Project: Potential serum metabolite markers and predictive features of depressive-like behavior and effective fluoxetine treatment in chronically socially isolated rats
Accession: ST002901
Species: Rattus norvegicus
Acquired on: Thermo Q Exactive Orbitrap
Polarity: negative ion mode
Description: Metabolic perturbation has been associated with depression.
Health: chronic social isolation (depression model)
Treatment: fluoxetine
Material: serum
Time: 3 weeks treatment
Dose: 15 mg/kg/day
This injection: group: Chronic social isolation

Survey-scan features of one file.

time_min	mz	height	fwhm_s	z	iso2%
11.29	452.9485	2.5e5	13	-	-
11.29	180.9656	2.5e5	39	-	-
11.29	123.0628	2.3e5	10	-	-
11.29	644.9071	1.8e5	29	-	-
11.29	194.9892	1.6e5	45	-	-
11.29	108.0078	9.3e4	42	-	-
11.29	73.1012	6.6e4	26	-	-
11.29	144.0465	6.0e4	227	-	-
11.35	191.0496	4.4e5	10	-	-
11.35	384.9556	2.8e5	39	-	-
11.35	316.9632	2.5e5	36	-	-
11.35	208.0548	1.9e5	95	-	-
11.35	376.9035	1.1e5	45	-	-
11.35	444.8912	7.6e4	49	-	-
11.40	84.9912	3.8e5	32	-	-
11.40	112.0530	2.5e5	13	-	-
11.40	112.9960	2.1e5	32	-	-
11.40	158.0162	1.5e5	36	-	-
11.40	319.9554	8.0e4	45	-	-
11.45	452.9357	5.6e5	36	-	-
11.45	113.0187	3.2e5	39	-	-
11.45	248.9433	1.9e5	42	-	-
11.45	209.0671	1.4e5	72	-	-
11.45	698.3888	1.4e5	39	-	-
11.45	739.8915	6.9e4	45	-	-
11.45	317.0974	6.2e4	42	-	-
11.45	181.0383	4.8e4	23	-	-
11.51	589.3991	5.5e5	42	-	-
11.51	799.8687	5.4e5	32	-	-
11.51	765.8743	5.0e5	32	-	-
11.51	833.8621	3.6e5	13	-	-
11.51	806.8748	3.6e5	32	-	-
11.51	894.8422	3.3e5	32	-	-
11.51	89.0221	2.9e5	26	-	-
11.51	88.0989	2.8e5	23	-	-
11.51	112.9734	2.4e5	29	-	-
11.51	766.3764	2.2e5	19	-	-
11.51	664.3956	2.0e5	39	-	-
11.51	800.3693	1.8e5	39	-	-
11.51	112.9771	1.6e5	45	-	-
11.51	84.3213	1.6e5	13	-	-
11.51	69.2124	1.5e5	16	-	-
11.51	555.4058	1.5e5	36	2	-
11.51	753.8537	1.4e5	45	-	-
11.51	72.9885	1.4e5	39	-	-
11.51	787.8468	1.2e5	42	-	-
11.51	678.8987	1.2e5	45	-	-
11.51	113.0057	8.4e4	23	-	-
11.51	112.9608	7.2e4	49	-	-
11.51	164.2242	6.6e4	26	-	-
11.56	663.8934	5.6e5	36	-	-
11.56	867.8566	2.3e5	23	-	-
11.56	595.9058	1.9e5	39	-	-
11.56	712.8934	1.9e5	36	-	-
11.56	732.3829	1.7e5	39	-	-
11.56	700.9119	1.5e5	49	-	-
11.56	719.8594	1.5e5	26	-	-
11.56	112.9755	1.4e5	45	-	-
11.56	862.8531	1.4e5	20	-	-
11.56	603.9168	1.3e5	36	-	-
11.56	874.8619	1.2e5	33	-	-
11.56	782.8324	9.2e4	29	-	-
11.56	834.3659	6.8e4	32	-	-
11.56	112.9626	6.1e4	29	-	-
11.62	787.8884	1.6e5	19	-	-
11.62	68.9953	1.1e5	23	-	-
11.62	116.0730	5.9e4	62	-	-
11.67	172.9422	5.1e4	32	-	-
11.72	650.4123	5.5e5	13	-	-
11.72	684.4070	4.9e5	10	-	-
11.72	152.0607	3.8e5	10	-	-
11.72	112.9556	2.5e5	45	-	-
11.72	112.9947	2.0e5	49	-	-
11.78	263.0260	3.7e5	13	-	-
11.78	89.0224	3.3e5	19	-	-
11.78	455.1020	2.0e5	13	-	-
11.78	113.0007	1.6e5	19	-	-
11.83	394.8907	1.0e5	39	-	-
11.89	68.9954	8.5e4	13	-	-
11.89	102.0289	5.0e4	62	-	-
11.89	326.9031	4.5e4	39	-	-
11.94	189.0888	5.3e5	16	-	-
11.94	393.0505	1.7e5	13	-	-
11.94	461.0379	1.3e5	10	-	-
11.94	89.0026	8.5e4	36	-	-
11.94	144.9244	4.1e4	26	-	-
11.94	85.0299	3.6e4	86	-	-
11.94	89.0132	2.7e4	23	-	-
11.99	325.1251	4.4e5	10	-	-
11.99	214.0472	3.2e5	13	-	-
11.99	125.0369	2.2e5	10	-	-
11.99	325.0630	1.9e5	13	-	-
11.99	109.0420	1.9e5	10	-	-
11.99	271.0075	9.5e4	16	-	-
11.99	338.9948	6.6e4	13	-	-
11.99	178.0518	5.6e4	39	-	-
12.05	135.0312	5.5e5	13	-	-
12.05	203.0215	5.0e5	10	-	-
12.05	230.0395	3.0e5	13	-	-
12.05	387.1144	2.8e5	13	-	-
12.05	205.0179	1.8e5	13	-	-
12.05	89.0343	7.4e4	16	-	-
12.05	86.0253	5.8e4	13	-	-
12.05	82.0302	5.2e4	16	-	-
12.05	161.0230	4.6e4	66	-	-
12.05	148.0449	4.5e4	33	-	-
12.05	89.0148	4.5e4	52	-	-
12.05	230.9972	4.3e4	29	-	-
12.05	138.0208	4.2e4	109	-	-
12.05	150.9990	3.2e4	159	-	-
12.10	96.0100	6.7e4	123	-	-
12.10	258.9156	4.7e4	23	-	-
12.10	123.0628	2.7e4	23	-	-
12.16	193.0359	5.8e5	20	1	-
12.16	272.0863	3.8e5	13	-	-
12.16	267.0210	3.3e5	10	-	-
12.16	307.9976	2.4e5	13	-	-
12.16	299.0971	1.5e5	13	-	-
12.16	243.0599	1.3e5	10	-	-
12.16	128.9609	1.2e5	109	-	-
12.16	375.9849	1.2e5	10	-	-
12.16	335.0083	1.1e5	10	-	-
12.16	261.0226	8.7e4	23	-	-
12.16	72.9932	4.8e4	62	-	-
12.16	446.1512	2.6e4	13	-	-
12.16	164.0727	2.4e4	30	-	-
12.16	156.0677	1.9e4	66	-	-
12.16	118.0173	1.8e4	23	-	-
12.16	166.0518	1.3e4	100	-	-
12.21	75.0090	5.6e5	59	-	-
12.21	284.0986	5.6e5	13	-	-
12.21	129.0571	4.7e5	20	-	-
12.21	106.0407	3.3e5	10	-	-
12.21	176.0306	2.5e5	13	-	-
12.21	161.9949	2.0e5	13	-	-
12.21	256.0915	1.6e5	13	-	-
12.21	133.0155	1.5e5	16	-	-
12.21	201.0887	1.3e5	13	-	-
12.21	95.0259	1.2e5	13	-	-
12.21	203.9606	1.2e5	10	-	-
12.21	77.0287	1.1e5	10	-	-
12.21	216.0242	8.7e4	13	-	-
12.21	111.0214	7.8e4	13	-	-
12.21	163.9921	7.6e4	10	-	-
12.21	171.0784	6.8e4	10	-	-
12.21	159.9712	5.5e4	10	-	-
12.21	98.9500	3.5e4	20	-	-
12.21	162.9834	3.3e4	16	-	-
12.21	128.0730	2.8e4	13	-	-
12.21	217.0834	2.3e4	37	-	-
12.21	245.0528	2.0e4	20	-	-
12.21	209.0557	1.6e4	50	-	-
12.21	163.0507	1.2e4	26	-	-
12.27	189.0137	3.5e5	16	-	-
12.27	61.9882	2.5e5	20	-	-
12.27	86.0001	2.3e5	33	-	-
12.27	171.0420	1.7e5	10	-	-
12.27	66.0097	9.3e4	116	-	-
12.27	250.0934	7.1e4	20	-	-
12.27	176.0572	6.8e4	16	-	-
12.27	93.0102	5.3e4	43	-	-
12.27	275.0862	5.0e4	13	-	-
12.27	144.0677	5.0e4	169	-	-
12.27	126.0209	4.2e4	26	-	-
12.27	242.1149	4.0e4	13	-	-
12.27	135.9721	3.8e4	103	-	-
12.27	551.7629	3.2e4	10	-	-
12.27	175.0257	3.2e4	20	-	-
12.27	166.0155	2.5e4	17	-	-
12.27	117.9300	2.4e4	20	-	-
12.27	100.0050	2.1e4	20	-	-
12.27	178.0447	1.5e4	66	-	-
12.32	146.9397	1.4e5	36	-	-
12.32	247.0936	1.4e5	13	-	-
12.32	200.0183	8.2e4	13	-	-
12.32	176.0208	3.4e4	36	-	-
12.32	227.0105	2.4e4	13	-	-
12.32	172.0624	1.6e4	23	-	-
12.32	72.0172	1.2e4	20	-	-
12.38	173.0688	1.3e5	13	-	-
12.38	387.1144	1.2e5	13	-	-
12.38	222.0000	6.9e4	13	-	-
12.38	308.0986	5.1e4	53	-	-
12.38	219.0990	4.6e4	13	-	-
12.38	205.0287	3.3e4	13	-	-
12.38	452.9224	3.0e4	17	-	-
12.38	318.0803	1.7e4	13	-	-
12.38	336.8585	1.2e4	20	-	-
12.43	132.8690	2.9e5	17	-	-
12.43	157.0376	1.2e4	50	-	-
12.43	94.9257	1.1e4	20	-	-
12.49	162.0782	1.5e5	13	-	-
12.49	129.9769	1.1e5	33	-	-
12.49	136.8643	9.4e4	23	-	-
12.49	496.9482	1.9e4	17	-	-
12.49	238.9319	1.4e4	17	-	-
12.49	197.0228	1.1e4	17	-	-
12.54	227.1042	3.0e5	30	1	-
12.54	86.0002	2.2e5	56	-	-
12.54	360.9743	2.2e4	20	-	-
12.54	230.0649	2.0e4	17	-	-
12.54	428.9611	1.5e4	17	-	-
12.54	233.1550	9.1e3	20	-	-
12.54	238.9499	7.2e3	20	-	-
12.60	201.0387	3.7e5	27	1	-
12.60	269.0877	3.5e5	27	1	-
12.60	174.0028	3.2e5	23	1	-
12.60	134.8662	2.1e5	23	-	-
12.60	307.1146	1.4e5	36	1	-
12.60	157.8731	6.1e4	30	-	-
12.60	400.1118	4.9e4	20	-	-
12.60	247.0436	4.7e4	56	-	-
12.60	146.9842	4.6e4	33	-	-
12.60	138.0319	3.2e4	27	-	-
12.60	281.1076	3.1e4	17	-	-
12.60	375.1020	2.2e4	23	-	-
12.60	148.9810	1.7e4	20	-	-
12.60	218.9639	1.7e4	30	-	-
12.60	858.4571	1.6e4	20	-	-
12.60	139.0049	1.4e4	63	-	-
12.66	185.0575	4.9e5	13	-	-
12.66	128.0366	3.6e5	17	1	-
12.66	225.0499	2.8e5	13	-	-
12.66	71.0139	1.9e5	17	-	-
12.66	141.0682	9.9e4	10	-	-
12.66	172.9586	3.9e4	106	-	-
12.66	300.1927	3.8e4	33	-	-
12.66	267.0722	2.7e4	63	-	-
12.66	164.0363	8.7e3	63	-	-
12.66	299.9188	7.7e3	83	-	-
12.71	92.0352	5.7e5	17	-	-
12.71	129.0570	4.6e5	37	1	-
12.71	235.9265	8.3e4	13	-	-
12.71	89.0158	6.7e4	27	-	-
12.71	126.0321	3.7e4	56	-	-
12.71	243.9680	3.7e4	123	-	-
12.71	130.0602	3.7e4	852	-	-
12.71	144.0313	3.4e4	16	-	-
12.71	540.3304	2.3e4	57	-	-
12.71	171.9479	2.1e4	73	-	-
12.71	122.0009	1.9e4	63	-	-
12.71	191.0568	1.7e4	50	-	-
12.71	115.0221	1.6e4	70	-	-
12.71	115.9222	1.4e4	37	-	-
12.71	181.0613	1.3e4	93	-	-
12.71	240.9791	1.3e4	27	-	-
12.71	130.9589	1.0e4	83	-	-
12.77	175.0868	3.6e5	13	-	-
12.77	133.0154	3.3e5	13	-	-
12.77	132.0809	3.2e5	13	-	-
12.77	157.0628	2.9e5	13	-	-
12.77	149.0465	2.0e5	20	1	-
12.77	210.0656	2.0e5	13	-	-
12.77	220.0944	1.9e5	13	-	-
12.77	175.0733	1.7e5	16	-	-
12.77	310.0633	1.4e5	16	1	-
12.77	439.1532	1.3e5	13	-	-
12.77	320.0186	1.2e5	13	-	-
12.77	232.0473	1.2e5	13	-	-
12.77	147.0311	1.2e5	13	-	-
12.77	114.0573	1.2e5	13	-	-
12.77	221.0127	1.0e5	16	-	-
12.77	264.1201	9.9e4	13	-	-
12.77	212.0627	7.5e4	13	-	-
12.77	259.0658	6.6e4	20	-	-
12.77	274.0134	5.5e4	13	-	-
12.77	187.0426	5.5e4	16	-	-
12.77	632.2049	5.3e4	20	-	-
12.77	361.0224	5.0e4	10	-	-
12.77	72.9932	4.3e4	435	-	-
12.77	148.9921	4.2e4	13	-	-
12.77	234.0444	3.5e4	13	-	-
12.77	111.0102	2.6e4	110	-	-
12.77	293.0992	2.0e4	23	-	-
12.77	145.0881	1.9e4	37	-	-
12.77	232.9319	1.9e4	30	-	-
12.77	243.0731	1.8e4	13	-	-
12.77	112.0418	1.7e4	60	-	-
12.77	224.0499	1.7e4	37	-	-
12.77	99.9268	1.6e4	43	-	-
12.77	259.0934	1.4e4	33	-	-
12.77	237.0618	1.4e4	43	-	-
12.77	378.2415	1.3e4	46	-	-
12.77	128.0543	1.2e4	30	-	-
12.77	163.0412	1.2e4	50	-	-
12.82	103.0412	5.7e5	27	-	-
12.82	118.0524	3.8e5	86	-	-
12.82	286.0601	2.7e5	27	1	-
12.82	71.0139	2.0e5	46	-	-
12.82	113.0258	1.5e5	191	-	-
12.82	89.0475	8.2e4	50	-	-
12.82	270.0653	8.0e4	10	-	-
12.82	286.1021	6.9e4	20	-	-
12.82	284.1252	4.3e4	17	-	-
12.82	251.0773	4.2e4	132	-	-
12.82	378.0509	4.0e4	17	-	-
12.82	186.0464	1.4e4	53	-	-
12.82	100.9471	1.0e4	37	-	-
12.82	217.1197	9.9e3	27	-	-
12.82	324.0935	9.8e3	46	-	-
12.82	68.0142	9.6e3	136	-	-
12.87	89.0348	4.8e4	27	-	-
12.93	92.0352	5.7e5	13	-	-
12.93	269.0877	3.1e5	99	-	-
12.93	181.0297	1.7e5	13	-	-
12.93	89.0480	7.9e4	33	-	-
12.93	218.9638	2.3e4	57	-	-
12.93	307.0646	2.0e4	13	-	-
12.93	139.0525	9.8e3	46	-	-
12.93	833.3772	8.0e3	23	-	-
12.99	268.0860	3.6e5	13	-	-
12.99	89.0226	3.5e5	40	-	-
12.99	131.0726	1.3e5	37	-	-
12.99	178.0729	4.3e4	17	-	-
12.99	155.0474	3.8e4	33	-	-
12.99	112.9829	2.6e4	47	-	-
12.99	69.0094	1.4e4	90	-	-
12.99	250.0181	1.3e4	23	-	-
12.99	94.0054	1.3e4	221	-	-
12.99	293.0488	1.3e4	40	-	-
12.99	340.9598	1.1e4	50	-	-
12.99	277.0539	1.0e4	33	-	-
12.99	199.0234	9.9e3	23	-	-
12.99	568.3627	9.6e3	20	-	-
12.99	191.0107	7.9e3	33	-	-
12.99	308.9962	7.6e3	50	-	-
13.04	401.2154	4.3e5	13	1	-
13.04	91.0293	2.7e5	93	-	-
13.04	303.1308	2.2e5	13	-	-
13.04	296.0863	1.9e5	13	-	-
13.04	282.0358	7.6e4	13	-	-
13.04	549.1668	6.7e4	13	1	-
13.04	364.0737	4.4e4	10	-	-
13.04	266.0880	3.5e4	27	-	-
13.04	423.1973	2.8e4	13	-	-
13.04	132.0678	1.1e4	47	-	-
13.04	162.0207	9.5e3	17	-	-
13.04	80.9172	9.2e3	50	-	-
13.04	113.0192	9.1e3	37	-	-
13.04	75.9666	8.9e3	53	-	-
13.10	61.9882	3.5e5	50	-	-
13.10	233.0781	2.5e5	13	1	-
13.10	89.0351	6.2e4	13	-	-
13.10	220.0079	4.0e4	80	-	-
13.10	255.0600	2.7e4	13	-	-
13.10	154.9485	1.7e4	73	-	-
13.10	154.9972	1.4e4	119	-	-
13.10	165.0314	1.1e4	33	-	-
13.15	101.0254	5.6e5	56	-	-
13.15	236.0779	3.6e4	17	-	-
13.15	316.9477	3.4e4	57	-	-
13.15	178.8813	3.2e4	47	-	-
13.15	387.1146	2.2e4	20	-	-
13.15	175.0062	1.4e4	60	-	-
13.15	265.1040	1.1e4	20	-	-
13.15	83.0144	1.0e4	76	-	-
13.15	564.3306	9.9e3	37	-	-
13.15	258.1095	9.4e3	27	-	-
13.15	156.0062	7.8e3	33	-	-
13.15	180.9246	7.5e3	20	-	-
13.21	89.0222	3.1e5	37	-	-
13.21	131.0474	8.2e4	17	-	-
13.21	360.9740	2.0e4	46	-	-
13.21	384.9353	1.8e4	57	-	-
13.21	309.1302	1.6e4	20	-	-
13.21	428.9613	1.6e4	50	-	-
13.21	452.9228	1.2e4	57	-	-
13.21	394.8903	1.1e4	57	-	-
13.21	306.9192	1.1e4	33	-	-
13.21	119.0264	1.0e4	188	-	-
13.21	118.0174	1.0e4	23	-	-
13.26	129.0206	4.5e4	27	-	-
13.26	228.0631	3.0e4	13	-	-
13.26	350.9451	8.6e3	33	-	-
13.32	336.1412	2.3e4	23	-	-
13.32	205.0835	2.0e4	10	-	-
13.32	142.9829	1.0e4	53	-	-
13.32	208.9351	8.2e3	57	-	-
13.37	275.0318	2.7e5	13	-	-
13.37	73.9707	1.3e5	139	-	-
13.37	124.0085	8.1e4	13	-	-
13.37	215.0334	7.1e4	63	1	36
13.37	314.0186	6.2e4	20	-	-
13.37	262.9894	2.6e4	60	-	-
13.37	259.0128	2.5e4	13	-	-
13.37	280.0284	2.2e4	50	-	-
13.37	296.0077	2.1e4	10	-	-
13.37	280.1036	1.9e4	13	-	-
13.37	529.7542	1.1e4	37	-	-
13.37	124.0163	1.1e4	50	-	-
13.37	258.0748	9.3e3	20	-	-
13.43	61.9882	4.0e5	23	-	-
13.43	132.8691	4.0e5	40	-	-
13.43	86.0002	2.0e5	33	-	-
13.43	696.3270	1.4e5	17	2	-
13.43	89.0027	8.6e4	43	-	-
13.43	239.0346	7.9e4	13	-	-
13.43	286.1771	4.3e4	17	-	-
13.43	242.0521	4.2e4	60	-	-
13.43	147.0422	3.6e4	10	-	-
